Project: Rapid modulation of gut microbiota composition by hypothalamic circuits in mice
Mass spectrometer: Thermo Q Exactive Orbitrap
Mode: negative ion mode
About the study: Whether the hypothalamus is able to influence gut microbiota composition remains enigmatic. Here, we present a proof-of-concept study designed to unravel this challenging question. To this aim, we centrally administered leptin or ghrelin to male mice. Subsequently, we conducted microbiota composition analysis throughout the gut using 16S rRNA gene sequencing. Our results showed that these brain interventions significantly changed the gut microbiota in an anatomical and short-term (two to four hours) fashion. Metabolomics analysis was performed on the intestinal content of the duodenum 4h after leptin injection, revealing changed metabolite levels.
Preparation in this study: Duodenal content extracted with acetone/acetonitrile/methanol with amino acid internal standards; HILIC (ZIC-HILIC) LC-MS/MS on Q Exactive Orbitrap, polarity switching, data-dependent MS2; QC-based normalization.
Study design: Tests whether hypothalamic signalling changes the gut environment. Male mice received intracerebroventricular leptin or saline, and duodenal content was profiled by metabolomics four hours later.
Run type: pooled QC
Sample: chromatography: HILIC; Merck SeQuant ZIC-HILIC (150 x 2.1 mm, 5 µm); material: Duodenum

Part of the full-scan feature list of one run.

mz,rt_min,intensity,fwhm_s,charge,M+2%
146.0470,7.39,1.4e5,42,-,-
302.0067,7.39,1.4e5,13,-,-
172.0990,7.39,1.1e5,23,-,-
122.0261,7.39,7.1e4,36,-,-
91.0188,7.39,5.5e4,29,-,-
90.9894,7.39,4.6e4,55,-,-
90.9873,7.39,3.9e4,20,-,-
488.1007,7.44,7.5e5,13,-,-
146.0293,7.44,6.2e5,42,-,-
82.9614,7.44,1.7e5,13,-,-
236.9713,7.44,1.7e5,13,-,-
152.9875,7.44,1.7e5,23,-,-
177.0415,7.44,8.9e4,29,-,-
100.9346,7.44,8.7e4,46,-,-
138.0208,7.44,8.6e4,59,-,-
116.0367,7.44,7.4e4,29,-,-
196.0552,7.44,5.5e4,29,-,-
168.9822,7.44,4.6e4,23,-,-
503.1777,7.50,6.3e5,13,-,-
176.8183,7.50,6.0e5,13,-,-
283.0782,7.50,4.6e5,13,-,-
180.8140,7.50,3.7e5,13,-,-
256.0594,7.50,1.0e5,13,-,-
92.0107,7.50,8.0e4,29,-,-
193.0361,7.50,7.0e4,29,-,-
118.9054,7.50,6.3e4,33,-,-
137.9680,7.50,5.6e4,20,-,-
150.0363,7.50,5.6e4,23,-,-
193.0723,7.50,5.3e4,23,-,-
164.0477,7.50,4.7e4,29,-,-
344.9792,7.50,3.8e4,23,-,-
128.9343,7.55,8.2e5,42,-,-
325.1075,7.55,8.0e5,13,-,-
225.0079,7.55,7.6e5,10,-,-
286.6036,7.55,7.4e5,10,-,-
86.0001,7.55,6.1e5,36,-,-
207.9947,7.55,3.3e5,26,-,-
413.2768,7.55,2.8e5,16,-,-
277.0651,7.55,1.9e5,13,-,-
360.1962,7.55,1.8e5,13,-,-
